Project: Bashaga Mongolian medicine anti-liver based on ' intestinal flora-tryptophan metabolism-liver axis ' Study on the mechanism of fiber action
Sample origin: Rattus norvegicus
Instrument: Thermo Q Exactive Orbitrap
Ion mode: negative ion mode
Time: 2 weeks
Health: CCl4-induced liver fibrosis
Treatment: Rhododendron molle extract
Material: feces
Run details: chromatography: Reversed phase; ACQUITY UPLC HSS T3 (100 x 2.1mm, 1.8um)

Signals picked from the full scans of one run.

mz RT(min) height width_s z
155.865 3.21 1.5e5 34 -
323.117 3.21 1.4e5 13 -
243.899 3.21 1.3e5 28 -
199.850 3.21 1.3e5 21 -
305.070 3.21 1.3e5 26 -
295.166 3.21 1.2e5 9 -
241.072 3.21 1.1e5 11 -
291.181 3.21 9.9e4 11 -
356.047 3.21 9.3e4 17 -
132.899 3.21 9.1e4 32 -
259.028 3.21 9.0e4 13 -
299.071 3.21 8.9e4 6 -
238.072 3.21 8.0e4 22 -
245.103 3.21 7.5e4 21 -
232.119 3.21 7.4e4 19 -
199.061 3.21 6.3e4 28 -
391.106 3.21 6.3e4 13 -
181.071 3.21 5.9e4 36 -
350.089 3.21 5.7e4 11 -
243.087 3.21 5.3e4 30 -
230.997 3.21 5.3e4 9 -
289.129 3.21 5.1e4 15 -
347.080 3.21 5.0e4 19 -
185.081 3.21 4.9e4 17 -
194.905 3.21 4.9e4 32 -
245.895 3.21 4.8e4 17 -
330.065 3.21 4.8e4 17 -
143.864 3.21 4.4e4 24 -
208.936 3.21 4.4e4 24 -
335.208 3.21 4.4e4 11 -
307.167 3.21 4.0e4 11 -
211.061 3.21 3.7e4 28 -
329.028 3.21 3.5e4 9 -
164.926 3.21 3.1e4 22 -
303.145 3.24 5.9e5 19 1
203.092 3.24 3.9e5 9 -
301.129 3.24 2.9e5 19 -
197.852 3.24 2.3e5 21 -
303.110 3.24 1.7e5 6 -
289.112 3.24 1.4e5 15 -
348.123 3.24 1.3e5 9 -
435.130 3.24 1.3e5 15 -
332.078 3.24 1.1e5 13 -
311.169 3.24 1.1e5 17 -
189.113 3.24 1.1e5 15 -
269.103 3.24 1.1e5 11 -
277.075 3.24 1.0e5 17 -
231.124 3.24 9.0e4 13 -
536.207 3.24 7.3e4 13 -
349.141 3.24 6.9e4 11 -
385.107 3.24 6.8e4 19 -
513.107 3.24 6.6e4 13 -
264.088 3.24 5.5e4 11 -
201.847 3.24 4.8e4 17 -
222.077 3.24 4.7e4 15 -
255.062 3.24 4.5e4 24 -
242.103 3.24 4.2e4 22 -
169.086 3.24 3.6e4 17 -
190.050 3.24 3.4e4 11 -
239.092 3.24 3.0e4 13 -
472.276 3.28 1.8e5 8 -
409.281 3.28 1.5e5 15 -
392.121 3.28 1.4e5 17 -
257.068 3.28 1.3e5 17 -
429.195 3.28 5.7e4 13 -
333.156 3.28 3.8e4 13 -
245.139 3.35 5.1e5 24 1
271.047 3.35 4.9e5 9 -
176.034 3.35 4.1e5 11 -
257.103 3.35 3.9e5 15 -
274.033 3.35 2.9e5 9 -
281.107 3.35 2.7e5 9 -
455.102 3.35 2.7e5 15 1
261.134 3.35 2.3e5 32 1
271.119 3.35 2.2e5 13 -
350.968 3.35 2.2e5 11 -
425.103 3.35 1.8e5 13 -
227.057 3.35 1.7e5 9 -
339.111 3.35 1.6e5 9 -
279.091 3.35 1.4e5 26 -
485.112 3.35 1.2e5 17 -
430.114 3.35 1.2e5 9 -
256.070 3.35 1.1e5 6 -
483.096 3.35 1.0e5 13 -
411.111 3.35 7.8e4 11 -
151.039 3.35 7.6e4 15 -
331.086 3.35 6.9e4 28 -
337.040 3.35 6.8e4 17 -
389.091 3.35 6.7e4 28 -
319.086 3.38 5.9e5 9 -
305.106 3.38 5.1e5 9 -
333.135 3.38 4.5e5 9 -
368.884 3.38 4.0e5 9 -
366.887 3.38 3.8e5 9 -
435.206 3.38 3.6e5 13 1
201.076 3.38 3.6e5 9 -
289.998 3.38 3.4e5 11 -
359.080 3.38 3.2e5 9 -
309.102 3.38 3.2e5 11 -
333.101 3.38 3.1e5 15 -
539.171 3.38 2.7e5 6 -
365.127 3.38 2.4e5 13 -
343.085 3.38 2.4e5 34 -
545.333 3.38 2.2e5 9 -
291.024 3.38 2.1e5 6 -
351.148 3.38 2.1e5 11 -
329.161 3.38 2.0e5 21 -
467.065 3.38 1.9e5 11 -
437.171 3.38 1.9e5 6 -
271.082 3.38 1.7e5 11 -
387.123 3.38 1.5e5 15 -
397.187 3.38 1.2e5 9 -
262.071 3.38 1.0e5 17 -
453.086 3.38 1.0e5 15 -
481.299 3.38 9.5e4 15 -
196.061 3.38 9.2e4 15 -
299.071 3.38 8.7e4 6 -
451.255 3.38 8.5e4 13 -
413.201 3.38 7.7e4 19 -
425.091 3.38 7.0e4 13 -
379.106 3.38 6.7e4 13 -
233.049 3.38 6.5e4 9 -
345.156 3.38 6.2e4 24 -
345.065 3.38 6.1e4 15 -
337.096 3.38 5.9e4 39 -
309.138 3.38 5.7e4 13 -
379.176 3.42 4.0e5 9 -
255.087 3.42 1.9e5 21 -
303.607 3.42 1.8e5 23 -
233.139 3.42 7.7e4 11 -
199.097 3.42 7.3e4 28 -
305.115 3.42 3.6e4 11 -
467.102 3.46 3.8e5 6 -
497.335 3.46 3.2e5 8 -
287.096 3.46 2.0e5 13 -
486.254 3.46 1.7e5 17 -
361.141 3.46 1.4e5 9 -
129.055 3.46 1.3e5 15 -
294.098 3.46 6.3e4 15 -
464.276 3.46 5.5e4 8 -
197.081 3.46 4.9e4 15 -
427.234 3.49 5.0e5 38 1
177.055 3.49 4.1e5 6 -
220.061 3.49 3.9e5 13 -
265.106 3.49 3.7e5 8 -
635.272 3.49 3.2e5 15 1
343.049 3.49 3.1e5 11 -
295.120 3.49 2.7e5 32 -
473.323 3.49 1.8e5 8 -
685.255 3.49 1.0e5 8 -
135.044 3.49 8.7e4 13 -
319.176 3.49 5.9e4 21 -
128.009 3.53 7.3e4 17 -
713.473 3.56 6.0e5 11 -
466.292 3.56 3.8e5 13 -
423.075 3.56 2.5e5 11 -
715.471 3.56 2.3e5 9 -
591.282 3.56 2.3e5 11 -
291.102 3.56 1.2e5 9 -
826.558 3.60 5.4e5 8 1
307.122 3.60 5.2e5 10 -
231.124 3.60 5.1e5 8 -
456.282 3.60 4.6e5 13 -
215.092 3.60 4.2e5 32 -
197.807 3.60 3.7e5 8 -
333.192 3.60 3.5e5 10 -
253.071 3.60 3.1e5 13 -
457.118 3.60 3.1e5 15 -
498.256 3.60 2.9e5 11 -
254.103 3.60 2.8e5 13 -
275.150 3.60 2.7e5 8 -
665.283 3.60 2.6e5 17 -
255.124 3.60 2.5e5 30 -
377.218 3.60 2.5e5 21 -
201.113 3.60 2.3e5 9 -
327.090 3.60 2.1e5 17 -
513.177 3.60 2.1e5 11 -
303.181 3.60 2.0e5 11 -
424.219 3.60 1.9e5 11 -
419.228 3.60 1.8e5 19 -
470.260 3.60 1.8e5 15 -
253.108 3.60 1.7e5 19 -
516.292 3.60 1.7e5 34 -
439.292 3.60 1.7e5 8 -
269.103 3.60 1.6e5 15 -
275.060 3.60 1.5e5 11 -
482.288 3.60 1.4e5 6 -
435.260 3.60 1.4e5 19 -
461.148 3.60 1.4e5 25 -
199.849 3.60 1.3e5 8 -
635.309 3.60 1.3e5 6 -
213.076 3.60 1.2e5 26 -
301.111 3.60 1.1e5 15 -
439.164 3.60 1.1e5 11 -
171.065 3.60 9.9e4 11 -
154.061 3.60 9.4e4 6 -
313.129 3.60 9.3e4 19 -
121.028 3.63 5.9e5 17 -
431.174 3.63 5.8e5 38 1
345.100 3.63 5.0e5 21 -
313.166 3.63 4.8e5 28 -
289.075 3.63 4.4e5 11 -
349.133 3.63 4.1e5 13 -
285.134 3.63 3.8e5 23 -
375.109 3.63 3.8e5 21 -
263.096 3.63 3.7e5 13 -
393.286 3.63 3.3e5 10 -
176.034 3.63 2.9e5 11 -
319.212 3.63 2.7e5 13 -
331.176 3.63 2.5e5 15 -
399.084 3.63 2.5e5 8 -
211.097 3.63 2.4e5 8 -
375.202 3.63 2.3e5 23 -
563.289 3.63 2.1e5 19 -
423.297 3.63 2.0e5 8 -
401.164 3.63 1.9e5 34 -
373.095 3.63 1.9e5 15 -
465.179 3.63 1.8e5 25 -
467.195 3.63 1.7e5 19 -
517.212 3.63 1.6e5 17 -
317.160 3.63 1.6e5 15 -
323.161 3.63 1.6e5 8 -
484.292 3.63 1.3e5 8 -
247.064 3.63 1.3e5 8 -
236.072 3.63 1.1e5 15 -
577.268 3.63 8.8e4 19 -
579.151 3.67 5.3e5 11 -
591.319 3.67 4.1e5 10 -
443.098 3.67 4.0e5 8 -
407.265 3.67 3.8e5 11 -
209.081 3.67 3.8e5 8 -
369.228 3.67 3.6e5 62 -
237.080 3.67 3.6e5 13 -
403.141 3.67 3.4e5 19 -
543.318 3.67 3.2e5 19 -
401.125 3.67 3.1e5 17 -
511.291 3.67 2.6e5 15 -
339.095 3.67 2.2e5 8 -
447.169 3.67 2.2e5 30 -
343.120 3.67 1.7e5 17 -
244.070 3.67 1.6e5 11 -
463.163 3.67 1.6e5 10 -
445.153 3.67 1.5e5 23 -
227.092 3.67 1.5e5 13 -
455.266 3.67 1.4e5 11 -
473.221 3.67 1.3e5 17 -
539.286 3.67 1.3e5 21 -
315.090 3.67 1.2e5 10 -
430.162 3.67 1.1e5 13 -
527.192 3.70 5.7e5 13 1
353.127 3.70 4.7e5 13 -
450.297 3.70 4.3e5 10 -
347.208 3.70 3.0e5 11 -
377.161 3.70 2.5e5 15 -
530.254 3.70 2.3e5 11 1
583.258 3.70 2.2e5 21 -
496.240 3.70 2.1e5 15 -
475.236 3.70 1.9e5 13 -
541.302 3.70 1.8e5 21 -
445.190 3.70 1.7e5 56 -
395.208 3.70 1.7e5 56 -
543.224 3.70 1.5e5 8 -
417.158 3.70 1.3e5 17 -
415.143 3.70 1.3e5 13 -
171.102 3.70 1.1e5 15 -
383.077 3.74 5.2e5 9 -
317.106 3.74 5.1e5 15 -
225.113 3.74 4.9e5 8 -
405.250 3.74 4.6e5 26 -
297.134 3.74 3.8e5 23 -
357.192 3.74 3.6e5 32 -
513.307 3.74 3.3e5 21 -
335.117 3.74 3.0e5 17 -
559.258 3.74 2.7e5 30 -
589.303 3.74 2.7e5 6 -
617.299 3.74 2.6e5 30 -
229.108 3.74 2.5e5 21 -
449.185 3.74 2.5e5 41 -
473.185 3.74 2.3e5 28 -
454.266 3.74 2.2e5 30 -
383.244 3.74 2.2e5 11 -
573.273 3.74 2.0e5 36 -
519.380 3.74 2.0e5 8 -
345.192 3.74 2.0e5 23 -
587.213 3.74 1.9e5 10 -
619.315 3.74 1.9e5 34 -
433.244 3.74 1.9e5 21 -
468.297 3.74 1.8e5 13 -
425.218 3.74 1.7e5 51 -
483.260 3.74 1.7e5 30 -
489.180 3.74 1.5e5 15 -
397.187 3.74 1.5e5 17 -
546.330 3.74 1.3e5 15 -
557.332 3.74 1.3e5 19 -
471.169 3.74 1.2e5 15 -
439.270 3.77 6.0e5 28 -
351.181 3.77 6.0e5 11 -
471.242 3.77 5.9e5 15 -
283.119 3.77 5.0e5 13 -
543.263 3.77 4.3e5 41 -
429.158 3.77 4.2e5 23 -
299.096 3.77 3.9e5 9 -
571.256 3.77 3.7e5 17 -
433.190 3.77 3.6e5 34 -
503.232 3.77 3.2e5 19 -
380.216 3.77 3.2e5 21 -
311.150 3.77 3.0e5 30 -
247.155 3.77 2.8e5 17 -
381.159 3.77 2.7e5 19 -
437.221 3.77 2.4e5 17 -
327.181 3.77 2.3e5 32 -
519.296 3.77 2.3e5 45 -
525.177 3.77 2.2e5 11 -
489.271 3.77 2.2e5 17 -
557.242 3.77 2.1e5 28 -
417.213 3.77 2.1e5 30 -
631.277 3.77 2.1e5 17 -
211.060 3.77 2.1e5 13 -
599.176 3.77 1.9e5 9 -
599.289 3.77 1.8e5 43 -
547.257 3.77 1.7e5 13 -
341.160 3.77 1.6e5 28 -
439.236 3.77 1.6e5 13 -
585.273 3.77 1.6e5 36 -
379.143 3.77 1.5e5 21 -
327.145 3.77 1.5e5 32 -
553.302 3.77 1.5e5 32 -
261.080 3.77 1.4e5 15 -
529.248 3.77 1.4e5 19 -
377.125 3.81 4.8e5 11 -
121.065 3.81 4.6e5 9 -
753.385 3.81 4.2e5 13 -
633.245 3.81 3.3e5 9 -
413.055 3.81 3.1e5 11 -
239.128 3.81 3.1e5 15 -
615.208 3.81 2.6e5 9 -
619.278 3.81 2.6e5 11 -
430.281 3.81 2.4e5 9 -
574.304 3.81 2.3e5 11 -
395.291 3.81 2.1e5 9 -
355.176 3.81 2.0e5 41 -
499.200 3.81 2.0e5 38 -
450.235 3.81 1.9e5 26 -
289.112 3.81 1.7e5 9 -
413.218 3.81 1.4e5 19 -
371.207 3.81 1.4e5 36 -
403.179 3.81 1.3e5 21 -
587.252 3.81 1.1e5 21 -
569.279 3.84 6.0e5 28 -
411.239 3.84 6.0e5 34 -
375.145 3.84 5.9e5 11 -
437.254 3.84 5.5e5 24 1
425.302 3.84 5.2e5 9 -
383.208 3.84 5.0e5 30 -
241.144 3.84 4.9e5 17 -
401.218 3.84 4.8e5 36 -
351.218 3.84 4.8e5 30 -
527.268 3.84 4.8e5 28 -
557.278 3.84 4.5e5 26 -
421.152 3.84 4.4e5 23 -
297.171 3.84 4.1e5 21 -
553.339 3.84 3.8e5 47 -
541.338 3.84 3.7e5 30 -
361.093 3.84 3.7e5 17 -
269.139 3.84 3.5e5 30 -
337.133 3.84 3.3e5 17 -
351.112 3.84 2.9e5 17 -
537.308 3.84 2.8e5 28 -
613.192 3.84 2.7e5 15 -
601.305 3.84 2.7e5 30 -
414.080 3.84 2.7e5 9 -
618.182 3.84 2.6e5 9 -
267.124 3.84 2.4e5 34 -
419.185 3.84 2.2e5 13 -
496.300 3.84 2.1e5 21 -
228.075 3.84 2.0e5 32 -
569.242 3.84 1.8e5 21 -
373.187 3.84 1.7e5 38 -
193.050 3.84 1.6e5 13 -
197.081 3.84 1.6e5 9 -
282.086 3.84 1.5e5 26 -
455.174 3.84 1.4e5 15 -
557.370 3.84 1.3e5 15 -
509.275 3.84 1.3e5 30 -
881.397 3.88 6.0e5 9 -
525.307 3.88 5.9e5 30 1
271.191 3.88 4.9e5 9 -
539.323 3.88 4.5e5 45 -
571.219 3.88 4.4e5 15 -
409.260 3.88 4.3e5 17 -
315.181 3.88 4.3e5 32 -
327.218 3.88 4.2e5 43 -
507.296 3.88 3.9e5 36 -
470.229 3.88 3.9e5 15 -
539.192 3.88 3.7e5 15 -
125.096 3.88 3.6e5 9 -
299.186 3.88 3.4e5 22 -
514.283 3.88 3.2e5 13 -
499.328 3.88 3.0e5 38 -
337.166 3.88 2.9e5 13 -
